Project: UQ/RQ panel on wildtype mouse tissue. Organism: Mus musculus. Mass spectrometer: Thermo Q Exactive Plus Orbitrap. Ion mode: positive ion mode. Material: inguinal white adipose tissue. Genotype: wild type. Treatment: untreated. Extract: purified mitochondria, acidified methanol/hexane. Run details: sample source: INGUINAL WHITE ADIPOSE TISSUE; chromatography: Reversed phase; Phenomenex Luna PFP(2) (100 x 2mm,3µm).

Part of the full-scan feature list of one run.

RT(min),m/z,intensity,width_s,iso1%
5.23,945.760,8.4e4,8,-
5.24,908.717,1.1e5,6,-
5.25,942.758,3.3e5,4,83
5.25,876.768,1.7e5,7,58
5.25,963.676,1.3e5,2,-
5.25,947.701,9.6e4,3,67
5.25,850.754,8.3e4,10,62
5.25,964.692,7.2e4,4,-
5.26,924.745,1.0e5,18,-
5.26,970.768,7.0e4,10,-
5.26,880.768,6.9e4,4,-
5.27,636.632,1.0e5,7,56
5.27,655.601,9.3e4,6,47
5.27,900.768,8.8e4,10,59
5.27,618.620,7.1e4,7,45
5.28,633.627,8.0e4,6,44
5.28,678.679,7.6e4,7,51
5.29,951.763,7.1e4,9,83
5.30,788.686,7.2e4,4,63
5.30,879.732,6.9e4,2,-
5.31,885.698,1.9e5,14,-
5.31,925.751,9.7e4,9,-
5.31,848.747,9.4e4,9,-
5.31,814.693,7.2e4,9,72
5.32,838.757,1.7e5,9,-
5.32,829.733,1.1e5,14,61
5.32,899.751,7.8e4,13,-
5.32,847.747,7.2e4,8,-
5.32,858.724,6.9e4,9,-
5.32,872.717,6.9e4,9,-
5.33,684.204,3.2e6,4,66
5.33,869.721,7.0e5,11,57
5.33,864.768,6.4e5,10,-
5.33,843.709,1.8e5,15,58
5.33,874.759,1.2e5,9,47
5.33,705.131,9.2e4,4,61
5.34,615.580,5.6e5,13,44
5.34,892.747,4.8e5,2,-
5.34,865.784,3.8e5,7,-
5.34,881.768,2.8e5,9,69
5.34,866.732,2.6e5,10,-
5.34,601.521,2.2e5,9,40
5.34,873.761,8.8e4,15,-
5.34,839.776,8.4e4,4,-
5.35,895.736,1.2e6,12,59
5.35,890.782,9.7e5,12,-
5.35,921.750,7.0e5,10,61
5.35,916.799,6.2e5,11,-
5.35,891.801,5.4e5,4,-
5.35,911.715,2.9e5,17,-
5.35,938.737,1.4e5,9,-
5.35,832.707,7.7e4,7,66
5.36,855.747,3.5e5,11,64
5.36,840.708,1.2e5,11,-
5.36,806.685,7.1e4,4,63
5.37,771.655,6.8e4,4,48
5.38,887.774,2.2e5,4,-
5.38,913.762,1.9e5,7,-
5.38,726.597,1.3e5,4,47
5.38,933.686,9.8e4,6,-
5.38,941.815,9.6e4,4,-
5.40,638.660,1.2e5,15,45
5.41,628.375,2.9e5,4,42
5.41,907.668,1.5e5,4,55
5.41,631.548,1.2e5,14,-
5.42,841.701,1.4e5,17,-
5.43,862.753,5.8e5,8,58
5.43,867.707,5.3e5,9,57
5.43,968.780,9.9e4,13,82
5.44,914.790,6.5e5,7,65
5.44,917.812,2.6e5,3,-
5.44,836.737,1.4e5,9,59
5.44,884.695,9.5e4,6,-
5.44,943.831,9.4e4,3,-
5.45,919.741,8.8e5,7,56
5.45,891.797,2.9e5,4,-
5.46,893.721,1.0e6,9,56
5.46,888.769,9.2e5,8,63
5.46,842.705,7.9e4,17,-
5.47,650.646,2.5e5,7,46
5.47,699.598,1.4e5,5,46
5.47,721.584,7.2e4,5,-
5.48,918.757,6.0e5,9,-
5.48,632.638,1.9e5,7,51
5.48,924.717,1.9e5,4,-
5.48,930.806,8.1e4,8,-
5.49,939.679,3.3e5,7,65
5.49,926.752,9.3e4,23,80
5.49,655.494,8.6e4,14,59
5.49,928.779,6.8e4,12,-
5.50,944.771,6.7e5,5,73
5.50,965.697,4.0e5,4,65
5.50,949.723,3.2e5,4,65
5.50,904.791,1.4e5,7,-
5.50,905.806,8.2e4,3,-
5.50,614.626,7.5e4,97,-
5.52,878.776,1.1e5,10,63
5.53,902.786,9.8e4,6,54
5.54,907.734,9.9e4,5,55
5.55,876.777,9.8e4,10,-
5.56,881.730,9.6e4,10,-
5.57,816.711,1.3e5,6,54
5.59,894.753,1.3e6,6,-
5.59,899.712,9.0e5,5,61
5.59,868.740,7.3e5,8,63
5.59,915.675,6.7e5,6,61
5.59,873.696,4.6e5,6,58
5.59,889.652,3.6e5,6,59
5.59,847.677,1.6e5,5,55
5.59,877.748,6.8e4,4,-
5.60,842.724,3.0e5,7,64
5.60,863.637,1.6e5,7,58
5.62,871.739,4.3e5,12,60
5.62,866.788,2.9e5,9,-
5.62,865.657,7.1e4,8,-
5.62,722.505,6.8e4,251,-
5.63,887.712,9.7e4,16,-
5.63,860.738,6.7e4,6,61
5.64,923.768,4.5e5,17,54
5.64,834.718,8.8e4,6,64
5.65,898.757,4.0e5,12,-
5.65,602.524,7.0e4,13,-
5.66,892.803,4.8e5,13,-
5.66,918.821,3.6e5,10,-
5.66,893.793,2.3e5,4,-
5.66,939.739,1.2e5,15,68
5.66,857.764,9.6e4,15,62
5.67,914.776,1.9e5,14,-
5.67,913.725,1.7e5,17,-
5.67,889.667,1.5e5,9,-
5.68,909.687,9.7e4,9,61
5.69,916.817,3.7e5,8,60
5.70,893.729,2.3e5,4,-
5.70,889.789,7.4e4,5,-
5.71,890.791,5.4e5,10,56
5.73,692.695,8.9e4,7,54
5.75,921.763,8.0e5,14,52
5.75,864.772,2.5e5,9,55
5.76,895.747,8.7e5,17,-
5.76,885.701,8.6e4,10,65
5.76,856.746,7.7e4,7,-
5.76,882.765,6.9e4,7,-
5.79,915.679,3.7e5,9,-
5.82,946.787,6.1e5,6,71
5.83,920.770,7.5e5,12,-
5.83,925.726,6.7e5,9,66
5.83,951.741,5.5e5,6,66
5.83,941.698,5.5e5,10,68
5.83,967.713,4.2e5,6,65
5.83,911.727,1.4e5,5,69
5.84,944.688,6.9e4,4,-
5.90,870.756,1.2e6,10,60
5.92,900.785,9.8e4,13,-
5.93,896.770,1.6e6,8,65
5.93,901.726,1.6e6,9,64
5.93,917.698,1.3e6,9,64
5.93,844.740,5.8e5,9,58
5.93,849.695,4.4e5,9,57
5.93,865.666,4.3e5,9,58
5.93,818.723,2.1e5,6,54
5.93,839.649,1.6e5,6,56
5.93,920.691,1.4e5,7,-
5.93,823.678,1.3e5,7,59
5.96,875.710,9.7e5,10,61
5.96,892.685,5.6e5,12,-
5.96,894.675,9.4e4,7,-
5.96,959.682,7.7e4,10,72
5.99,758.223,1.4e6,6,73
5.99,891.682,8.7e5,10,-
5.99,893.689,2.6e5,11,-
5.99,911.708,6.6e4,17,50
6.00,933.668,8.1e4,12,57
6.06,918.835,8.8e4,4,46
6.08,920.858,7.1e4,5,-
6.09,922.787,4.5e5,16,90
6.14,863.713,1.4e5,7,57
6.14,889.724,1.3e5,7,59
6.15,858.760,1.7e5,7,65
6.15,918.687,1.6e5,10,-
6.15,884.778,1.5e5,7,61
6.15,879.684,1.2e5,6,66
6.15,905.700,9.7e4,7,66
6.15,832.746,7.0e4,6,59
6.22,948.804,2.5e5,8,70
6.23,943.715,3.7e5,17,62
6.23,953.757,3.0e5,7,71
6.23,969.728,2.3e5,7,68
6.23,636.590,1.0e5,38,47
6.24,927.741,4.7e5,17,67
6.24,640.590,2.3e5,33,41
6.24,610.574,1.8e5,38,44
6.30,903.741,1.3e6,12,64
6.30,919.715,1.2e6,9,63
6.32,898.787,1.7e6,7,66
6.32,601.523,1.8e5,7,43
6.34,869.690,1.4e5,13,33
6.36,872.771,1.8e6,10,62
6.36,846.756,7.5e5,9,60
6.38,893.700,1.2e6,12,60
6.38,867.685,4.6e5,10,60
6.38,685.407,8.5e4,3,-
6.39,851.711,4.7e5,11,61
6.40,877.726,1.3e6,12,63
6.40,820.740,2.0e5,9,59
6.40,841.669,1.4e5,9,55
6.41,825.697,1.8e5,7,55
6.43,935.695,6.9e4,20,-
6.49,955.772,9.9e4,20,70
6.51,638.608,3.2e5,25,45
6.51,668.621,2.9e5,38,47
6.51,685.431,1.0e5,17,-
6.51,697.655,9.6e4,25,-
6.51,950.825,9.0e4,8,85
6.54,924.805,2.3e5,9,76
6.55,929.758,2.5e5,13,65
6.55,696.651,2.0e5,24,-
6.57,945.730,2.0e5,11,62
6.57,612.611,7.2e4,142,-
6.61,917.732,8.2e4,5,60
6.61,879.620,7.0e4,12,68
6.62,891.741,2.8e5,7,63
6.62,907.712,2.4e5,7,60
6.62,881.697,2.2e5,7,62
6.63,865.727,3.1e5,6,62
6.63,886.791,2.3e5,8,61
6.63,664.625,1.1e5,25,-
6.64,860.772,2.6e5,7,64
6.66,834.756,1.0e5,6,58
6.66,839.715,9.9e4,7,55
6.66,855.683,7.8e4,7,58
6.77,931.774,9.2e4,9,62
6.77,947.743,8.0e4,20,67
6.78,926.821,8.6e4,8,76
6.79,905.758,1.2e6,10,64
6.79,928.840,8.5e4,7,56
6.80,900.802,1.4e6,7,67
6.80,921.731,1.1e6,9,64
6.81,601.523,2.1e5,9,44
6.84,874.787,1.5e6,9,62
6.84,895.716,1.3e6,12,60
6.87,879.747,1.2e6,11,60
6.87,832.241,5.0e5,9,82
6.87,877.805,8.2e4,9,25
6.90,848.771,4.8e5,12,61
6.91,870.703,2.5e5,11,-
6.92,853.727,5.9e5,11,59
6.94,869.700,4.2e5,12,-
6.94,871.706,1.1e5,12,31
6.95,822.757,7.6e4,10,-
6.95,843.688,7.0e4,10,58
6.96,827.714,1.0e5,10,59
6.98,937.708,6.9e4,23,-
7.01,666.640,2.4e5,15,46
7.11,911.700,6.8e4,16,-
7.16,893.753,2.7e5,6,66
7.16,909.724,2.3e5,8,63
7.16,935.729,8.4e4,11,68
7.17,883.709,1.6e5,7,54
7.17,888.805,1.5e5,9,62
7.17,920.721,8.0e4,13,-
7.18,867.742,1.7e5,9,68
7.21,862.786,1.0e5,9,-
7.35,949.765,1.1e5,7,64
7.37,933.797,1.6e5,7,69
7.38,907.776,9.2e5,12,65
7.38,923.748,6.9e5,11,63
7.38,928.843,9.5e4,7,70
7.39,902.820,5.7e5,9,63
7.45,876.804,5.2e5,10,64
7.46,897.732,5.6e5,14,61
7.47,881.760,8.6e5,12,63
7.54,850.789,1.5e5,12,56
7.57,855.745,2.9e5,10,53
7.59,871.717,2.1e5,10,55
7.81,911.724,8.6e4,16,62
7.83,696.652,6.7e4,34,-
8.03,685.435,8.3e4,127,-
8.04,681.486,6.8e4,134,-
8.04,911.708,6.8e4,9,62
8.05,894.707,8.3e4,136,-
8.12,896.723,9.8e4,55,-
8.12,951.782,9.3e4,8,63
8.12,906.261,2.3e5,13,89
8.13,935.824,7.4e4,7,76
8.22,909.801,2.6e5,9,-
8.22,925.764,1.8e5,11,67
8.23,910.803,1.5e5,10,-
8.23,904.840,1.2e5,11,62
8.34,883.794,7.1e4,8,62
8.35,899.752,7.3e4,12,-
9.00,909.692,6.6e4,74,-
9.59,893.703,1.3e5,136,-
9.68,615.577,1.1e5,82,48
9.75,928.777,8.9e4,7,-
9.77,760.585,1.6e5,16,49
9.79,836.537,6.7e4,11,52
